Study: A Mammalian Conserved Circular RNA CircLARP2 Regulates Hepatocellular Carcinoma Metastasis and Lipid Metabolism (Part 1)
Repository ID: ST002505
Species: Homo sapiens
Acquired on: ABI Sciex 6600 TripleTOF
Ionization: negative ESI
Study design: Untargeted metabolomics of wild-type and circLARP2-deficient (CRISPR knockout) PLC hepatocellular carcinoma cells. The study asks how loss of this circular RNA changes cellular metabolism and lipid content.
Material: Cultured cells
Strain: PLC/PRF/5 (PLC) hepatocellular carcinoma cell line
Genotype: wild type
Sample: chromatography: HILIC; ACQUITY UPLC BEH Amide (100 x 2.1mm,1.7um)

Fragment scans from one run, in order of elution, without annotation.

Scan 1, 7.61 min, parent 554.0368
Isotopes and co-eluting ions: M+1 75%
strong (>30%): 323.027 324.026
medium (5-30%): 78.962 96.968 241.008 325.036 346.052 485.074 518.925
weak (<5%): 111.015 192.983 210.997 241.026 313.032 326.093 344.115 365.028 373.051 376.077 376.099 378.088 382.984

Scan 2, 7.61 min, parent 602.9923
strong (>30%): 300.050 384.980
medium (5-30%): 78.958 158.925 272.952 280.022 298.034 301.049 302.050 305.017 323.035 359.980 380.014 402.988 440.958 602.991
weak (<5%): 96.972 176.934 282.038 378.009 381.981 559.993

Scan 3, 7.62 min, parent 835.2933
strong (>30%): 100.037 161.047 290.087 408.013 466.152 704.950 722.967 755.040 755.056 755.087 832.637 832.690

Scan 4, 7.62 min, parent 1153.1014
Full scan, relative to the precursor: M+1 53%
strong (>30%): 565.049 835.279 991.028
medium (5-30%): 290.085 300.048 323.020 566.041 666.985 748.998 749.029 828.951 829.024 836.278 911.036 911.070 912.067 912.101 990.957 992.001 1149.464

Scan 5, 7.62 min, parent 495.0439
strong (>30%): 323.030
medium (5-30%): 78.959 96.972 211.001 241.013 280.024 382.992
weak (<5%): 300.043 324.036 364.983 458.957 462.096

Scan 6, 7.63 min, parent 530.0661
strong (>30%): 300.043
medium (5-30%): 78.962 96.968 211.001 323.027
weak (<5%): 199.002 229.018 282.043 301.044

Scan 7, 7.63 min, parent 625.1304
strong (>30%): 300.050 301.054 323.025 324.028
medium (5-30%): 78.960 96.970 302.052 325.031
weak (<5%): 199.002 402.993 403.990

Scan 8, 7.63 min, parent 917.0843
strong (>30%): 611.009 611.040 768.108
medium (5-30%): 323.020 384.980 467.069 526.126 565.029 572.119 606.031 612.037 755.087 819.073 899.048

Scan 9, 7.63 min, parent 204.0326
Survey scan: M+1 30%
strong (>30%): 82.067

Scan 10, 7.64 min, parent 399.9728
strong (>30%): 78.962 178.885
medium (5-30%): 96.008 96.970 155.043 155.054 158.920 176.934 196.891 256.959 364.988
weak (<5%): 88.043 111.018 115.003 132.022 156.939 164.909 180.898 233.898 270.975 383.001 399.967

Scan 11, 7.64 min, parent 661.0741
strong (>30%): 300.051
medium (5-30%): 625.059 643.050
weak (<5%): 78.958 282.038 301.052 337.054 421.961 421.982 439.985 457.991 527.085 540.044 607.063

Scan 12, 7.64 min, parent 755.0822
strong (>30%): 300.051 323.023 382.992 408.013
medium (5-30%): 360.015 407.991 426.006 432.086 444.933 462.954 643.075 648.013 648.045 648.066 666.017 666.035 666.057

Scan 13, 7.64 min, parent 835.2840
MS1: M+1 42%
strong (>30%): 835.292
weak (<5%): 161.042 290.080 408.008 466.146 755.072 757.251 832.642 832.666

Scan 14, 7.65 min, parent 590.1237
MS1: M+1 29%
strong (>30%): 300.053
medium (5-30%): 78.955 96.968 271.056 289.069 323.028 346.060 526.098
weak (<5%): 132.034 168.031 301.047

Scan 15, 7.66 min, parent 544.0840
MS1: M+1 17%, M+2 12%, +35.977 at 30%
strong (>30%): 300.048
medium (5-30%): 78.960 96.969 198.998 282.045 503.123
weak (<5%): 180.993 240.998 241.009 301.049 320.973 402.091 429.202

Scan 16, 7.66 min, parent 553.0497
strong (>30%): 323.028
weak (<5%): 78.960 96.965 211.000 229.009 300.039 324.036

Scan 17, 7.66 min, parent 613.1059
strong (>30%): 323.025
medium (5-30%): 96.972 271.056 300.046 313.037 322.041
weak (<5%): 78.963 132.032 168.035 210.995 211.010 272.057 289.062 324.031 346.052 437.133 577.006

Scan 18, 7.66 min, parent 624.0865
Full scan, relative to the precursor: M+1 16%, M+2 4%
strong (>30%): 300.048 323.028
weak (<5%): 78.960 96.970 402.994

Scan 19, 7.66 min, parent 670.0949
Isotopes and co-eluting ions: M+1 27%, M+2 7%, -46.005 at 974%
strong (>30%): 300.046 323.025
medium (5-30%): 346.055
weak (<5%): 324.023

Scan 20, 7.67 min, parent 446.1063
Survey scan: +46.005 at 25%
strong (>30%): 78.958 96.972 225.014 243.026
medium (5-30%): 128.036 138.975 154.975 178.885 180.987 264.019 282.033 285.038 300.053 345.051 428.088
weak (<5%): 62.963 96.006 111.024 120.967 131.043 162.885 179.879

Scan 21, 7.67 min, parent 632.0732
strong (>30%): 308.035 526.101 632.066
medium (5-30%): 78.959 96.969 111.018 176.936 210.997 259.020 282.038 300.060 323.033 324.026 331.034 349.030 369.988 387.977 388.002 402.988 534.101 614.042 614.070

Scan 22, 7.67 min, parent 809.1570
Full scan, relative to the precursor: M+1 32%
strong (>30%): 809.151
weak (<5%): 146.046 198.994 272.947 300.053 314.045 323.023 323.043 331.032 360.015 384.958 384.980 402.988 403.008 463.160 485.111 526.091 606.066 606.091 625.052 632.087 806.643

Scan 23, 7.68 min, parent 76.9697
strong (>30%): 59.970

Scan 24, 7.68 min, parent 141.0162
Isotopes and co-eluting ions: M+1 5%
strong (>30%): 59.016
weak (<5%): 58.832

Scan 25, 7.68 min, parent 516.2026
strong (>30%): 78.963 168.991 323.020 326.109 344.110 346.052 376.083 383.160 498.181 516.209
medium (5-30%): 96.969 127.052 169.986 180.072 184.068 197.055 234.910 238.075 300.039 346.037 378.103 401.180

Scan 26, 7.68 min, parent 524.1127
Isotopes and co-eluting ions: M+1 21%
strong (>30%): 143.050 304.058 306.081 348.081
medium (5-30%): 78.955 96.965 127.052 128.036 153.059 160.004 175.007 185.063 210.082 254.076 272.096 296.080 300.051 314.097 323.028 346.071 383.171 524.112

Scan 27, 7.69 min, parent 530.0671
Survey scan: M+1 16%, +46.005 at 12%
strong (>30%): 300.051
medium (5-30%): 78.957 96.969 198.998 229.012
weak (<5%): 210.996 282.031 301.045 301.055 304.058 348.094

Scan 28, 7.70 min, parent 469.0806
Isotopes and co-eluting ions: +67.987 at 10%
strong (>30%): 78.959 111.021 134.045 225.015 300.049 323.025 469.079
medium (5-30%): 96.969 158.929 168.989 174.976 192.989 211.004 243.027 272.957 323.005 365.042 426.082 451.075
weak (<5%): 110.036 128.035 198.994

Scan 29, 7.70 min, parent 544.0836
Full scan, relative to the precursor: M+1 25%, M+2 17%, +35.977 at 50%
strong (>30%): 300.051
medium (5-30%): 78.957 96.969 199.002 241.009 320.978 322.046 536.065
weak (<5%): 158.920 213.025 243.020 282.043 299.107 338.976

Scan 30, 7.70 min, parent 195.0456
strong (>30%): 75.013 76.967 78.962 96.959 159.894
